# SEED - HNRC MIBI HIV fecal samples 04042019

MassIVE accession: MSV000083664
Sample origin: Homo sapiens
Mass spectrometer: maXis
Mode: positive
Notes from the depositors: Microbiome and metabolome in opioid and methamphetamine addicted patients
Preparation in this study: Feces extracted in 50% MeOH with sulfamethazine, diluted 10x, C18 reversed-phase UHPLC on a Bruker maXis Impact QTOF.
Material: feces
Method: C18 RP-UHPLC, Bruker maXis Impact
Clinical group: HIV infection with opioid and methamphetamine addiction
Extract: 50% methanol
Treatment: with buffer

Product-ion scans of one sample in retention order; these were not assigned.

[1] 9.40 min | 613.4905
strong (>30%): 613.4905
medium (5-30%): 81.0721 93.0737 95.0882 105.0711 109.1035 119.0889 121.1031 123.1217 133.1054 135.1212 147.1199 149.1355 159.1204 161.1380 163.1505 171.1219 173.1354 175.1516 185.1349 187.1534 205.1976 243.2188 259.2108 261.2239 262.2277 277.2248 299.2430 333.2465 335.2633 336.2682 337.2788 521.4404 539.4619 595.4771 596.4878

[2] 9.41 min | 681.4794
strong (>30%): 681.4797
medium (5-30%): 142.9416 537.5167 538.5266 539.5266 678.5839 679.5912
weak (<5%): 124.1122 149.0997 161.1351 254.2165 255.2210 262.2534 308.3008 394.2824 412.2927 414.3031 521.5135 540.5349 621.3972 623.4062 678.5208 679.4763

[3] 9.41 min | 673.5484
strong (>30%): 309.2623 337.2586 355.2688
medium (5-30%): 145.1033 161.1350 215.1831 245.1589 279.2370 281.2526 299.2640 310.2671 319.2489 338.2599 356.2713 357.2841 358.2898 373.2812 536.5092 670.4280 671.4351
weak (<5%): 107.0883 109.1045 123.1213 141.1309 147.1195 149.1363 163.1521 213.1688 227.1480 263.2418 320.2471 339.2733

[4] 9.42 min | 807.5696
strong (>30%): 807.5694
weak (<5%): 227.2051 228.2085 804.5252

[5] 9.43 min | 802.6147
strong (>30%): 227.2048
medium (5-30%): 228.2080 233.1945 277.2208 802.6129
weak (<5%): 799.5343

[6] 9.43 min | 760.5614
strong (>30%): 339.2735 414.3068
medium (5-30%): 147.1183 161.1360 215.1840 227.2048 229.1628 321.2630 340.2765 355.2690 415.3098 416.3107 757.4797 758.4854 758.5393
weak (<5%): 135.1200 149.1345 158.0840 175.1512 177.1312 201.1687 211.1524 225.1665 229.2003 243.1780 243.2156 252.1630 278.1799 304.1957 309.2620 318.2110 322.2658 332.2247 337.2585

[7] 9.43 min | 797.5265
strong (>30%): 227.2044 449.2951 797.5256
medium (5-30%): 228.2101 233.1940 277.2195 450.2989 519.3011
weak (<5%): 520.3049 795.5137

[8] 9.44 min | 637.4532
strong (>30%): 637.4529
weak (<5%): 131.0879 175.1514 228.1567 262.2524 316.1922 322.1920 324.2095 355.2671 357.2819 599.4131 601.4297 602.4271 603.4465 604.4493 634.5195 634.5720 635.1480 635.4656 635.5341

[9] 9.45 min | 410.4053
strong (>30%): 228.2362
medium (5-30%): 210.2254 229.2393

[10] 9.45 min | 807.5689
strong (>30%): 807.5690
weak (<5%): 227.2040 228.2087 804.5262 804.6226 805.5200

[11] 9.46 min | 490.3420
strong (>30%): 490.3418
medium (5-30%): 208.0466
weak (<5%): 203.1091 209.0515 210.0461 472.3295

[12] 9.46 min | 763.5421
strong (>30%): 763.5428
weak (<5%): 227.2041 228.2085 339.2741 414.3062 415.3103

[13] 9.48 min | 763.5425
strong (>30%): 763.5424
weak (<5%): 227.2041 228.2082 414.3059

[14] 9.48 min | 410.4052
strong (>30%): 228.2363
medium (5-30%): 210.2253 229.2398

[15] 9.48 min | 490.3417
strong (>30%): 490.3417
medium (5-30%): 208.0458
weak (<5%): 149.0624 203.1091 209.0501 210.0469 472.3318 473.3252

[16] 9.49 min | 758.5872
strong (>30%): 227.2050
medium (5-30%): 228.2085 277.2212 414.3071 756.5205 758.5848
weak (<5%): 233.1926

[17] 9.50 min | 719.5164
strong (>30%): 719.5164
weak (<5%): 227.2049 228.2083 264.2731

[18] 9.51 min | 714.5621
strong (>30%): 227.2050
medium (5-30%): 228.2081 264.2745 277.2217 339.2736 414.3066 415.3098 714.5612
weak (<5%): 233.1943

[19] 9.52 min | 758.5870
strong (>30%): 227.2050
medium (5-30%): 228.2079 277.2208 339.2715 414.3032 476.2849 755.5076 756.5230 758.5798
weak (<5%): 233.1946 309.2639 415.3097

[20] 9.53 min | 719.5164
strong (>30%): 719.5162
weak (<5%): 227.2047 228.2083 264.2730

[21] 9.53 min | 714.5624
strong (>30%): 227.2047
medium (5-30%): 215.1822 228.2082 309.2633 310.2661 337.2572 338.2614 339.2720 355.2689 356.2723 412.2899 414.3064 415.3090 430.3025 431.3037 714.5577
weak (<5%): 145.1049 147.1190 201.1671 233.1939 245.1585 264.2734 277.2200 319.2460 321.2609 413.2919 432.3091

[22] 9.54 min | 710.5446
strong (>30%): 227.2043 309.2628 337.2574 355.2686 414.3062 430.3007
medium (5-30%): 135.1199 145.1040 147.1202 149.1351 158.0837 161.1355 199.1523 201.1675 209.1351 213.1669 215.1832 227.1470 228.2061 229.1637 245.1581 246.1611 259.1732 310.2661 319.2468 321.2637 338.2610 339.2721 356.2730 412.2917 413.2935 415.3078 431.3043 710.5446
weak (<5%): 320.2522 708.5223

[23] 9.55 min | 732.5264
strong (>30%): 732.5269
weak (<5%): 158.0841 266.2866 268.3051 310.3254 339.2685 414.3062 415.3121 452.2879 454.2993 455.3049 657.5012 729.4457 729.4860 730.5297

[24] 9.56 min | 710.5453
strong (>30%): 227.2054 309.2630 337.2577 355.2688 430.3003
medium (5-30%): 145.1048 147.1204 149.1348 159.1202 161.1361 163.1514 199.1518 201.1678 209.1355 213.1671 215.1838 227.1473 229.1624 245.1575 255.1777 259.1713 310.2658 319.2477 338.2611 339.2735 356.2722 412.2903 413.2910 414.3061 431.3033
weak (<5%): 119.0886 158.0827 228.2087 246.1600 297.2242 320.2490

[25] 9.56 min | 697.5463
strong (>30%): 697.5464
medium (5-30%): 323.2613
weak (<5%): 147.1200 227.2047 324.2640 339.2772 357.2841 358.2841 397.2785 414.3075 415.3084 678.5969 680.6041 681.6061 695.4928 695.5258

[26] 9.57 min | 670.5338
strong (>30%): 227.2048 357.2845
medium (5-30%): 149.1363 215.1829 228.2083 247.1740 261.1906 265.2575 283.2682 311.2791 321.2630 339.2733 670.5327
weak (<5%): 135.1207 147.1203 161.1352 163.1521 175.1519 221.1564 229.2003 247.2468 275.2057 277.2218 358.2882

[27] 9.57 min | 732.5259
strong (>30%): 732.5302
medium (5-30%): 414.3075 730.5346
weak (<5%): 147.1228 158.0834 201.1691 215.1792 217.1627 227.1461 229.1643 233.1888 268.3044 310.3260 321.2617 337.2583 339.2733 357.2833 412.2921 413.2042 413.2914 415.1958 415.3019 431.2113 436.2879 452.2865 454.2987 455.3049 611.4202 657.4980 675.4879 716.5289 717.5349 729.4465 729.4907 730.4717 730.9357

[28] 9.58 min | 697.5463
strong (>30%): 414.3053 697.5462
medium (5-30%): 321.2608 323.2615 339.2733 415.3091 695.5300
weak (<5%): 109.1044 135.1202 147.1195 149.1353 158.0838 159.1199 161.1369 163.1498 175.1508 187.1516 201.1685 215.1830 225.1682 227.2063 229.1622 229.2003 243.1790 243.2134 252.1634 304.1968 318.2111 322.2642 324.2629 340.2786 357.2837 397.2768 416.3133 680.6031 681.6018

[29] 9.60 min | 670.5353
strong (>30%): 227.2048 357.2843
medium (5-30%): 149.1350 161.1360 175.1526 215.1835 228.2082 247.1737 261.1888 265.2583 275.2042 281.2519 283.2654 299.2628 311.2771 321.2651 339.2733 358.2876 670.5369
weak (<5%): 109.1034 135.1196 141.1312 147.1196 163.1502 189.1663 193.1263 195.1407 201.1672 221.1570 245.2288 247.2467 263.2405

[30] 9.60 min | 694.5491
strong (>30%): 339.2739 414.3061
medium (5-30%): 135.1206 158.0847 201.1674 215.1825 229.1628 229.1988 243.1786 318.2108 321.2520 323.2605 340.2757 357.2850 415.3090 416.3149
weak (<5%): 133.1026 147.1203 149.1356 161.1354 175.1509 243.2148 252.1635 304.1960 322.2580 358.2881 397.2816

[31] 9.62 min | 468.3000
strong (>30%): 208.0462 468.2998
medium (5-30%): 209.0511 220.0470 234.0623 248.0795 332.1734 400.2370
weak (<5%): 210.0454 262.0939 264.1089 333.1740 401.2430

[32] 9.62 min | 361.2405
strong (>30%): 361.2401
weak (<5%): 96.0873 249.1126 359.2190

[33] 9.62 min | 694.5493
strong (>30%): 321.2459 339.2734 414.3057
medium (5-30%): 147.1198 149.1343 158.0848 201.1669 215.1834 229.1626 243.1782 243.2149 318.2108 322.2499 323.2605 340.2756 357.2846 415.3089
weak (<5%): 161.1368 175.1519 177.1303 187.1508 203.1820 229.1978 358.2883 397.2751 416.3120

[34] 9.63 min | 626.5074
strong (>30%): 227.2048 623.0380
medium (5-30%): 228.2081 541.0157 624.0433
weak (<5%): 145.0643 237.2252 478.9951 519.3318

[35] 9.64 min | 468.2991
strong (>30%): 208.0462 468.2991
medium (5-30%): 209.0515 220.0457 234.0609 248.0786 332.1735 400.2360
weak (<5%): 210.0499 264.1104 276.1092 331.1651

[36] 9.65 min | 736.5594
strong (>30%): 339.2734 414.3059 415.3092 734.5392
medium (5-30%): 121.1029 145.1047 147.1196 149.1363 158.0852 211.1517 215.1816 229.1633 243.1801 268.3050 304.1968 309.2612 310.3271 321.2632 337.2570 340.2739 355.2728 357.2807 430.3004 716.5339 717.5316 733.5312 736.5519
weak (<5%): 163.1496 177.1312 203.1471 229.1988 323.2606 332.2289 416.3109 436.2904 438.2967

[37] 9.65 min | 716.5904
strong (>30%): 341.2892 416.3212 713.4539
medium (5-30%): 323.2784 324.2830 342.2917 417.3251 714.4557
weak (<5%): 135.1208 158.0817 163.1515 177.1305 177.1663 252.1650 265.2588 283.2674 414.3068 418.3247 474.2878

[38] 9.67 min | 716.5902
strong (>30%): 341.2885 416.3214 713.4536 714.4547
medium (5-30%): 135.1183 323.2792 342.2931 414.3062 417.3245
weak (<5%): 121.1011 159.1217 161.1351 163.1523 201.1679 280.1965 324.2829 339.2732 418.3282 474.2890 538.5238 695.3808 696.3813 713.3837

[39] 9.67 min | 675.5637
strong (>30%): 357.2841
medium (5-30%): 149.1363 161.1362 175.1491 247.1733 255.2150 265.2569 275.2082 281.2512 283.2686 299.2618 321.2612 339.2730 355.2689 356.2700 358.2866 536.5098 538.5268 672.4387 673.5051
weak (<5%): 109.1045 133.1043 145.1072 147.1211 177.1669 189.1654 195.1423 215.1809 221.1590 235.1748 247.2469 261.1892 311.2769 359.2905 371.2635 662.5948

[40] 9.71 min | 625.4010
strong (>30%): 622.0361
medium (5-30%): 540.0137 623.0394 625.3999
weak (<5%): 477.9946 541.0179 558.0247
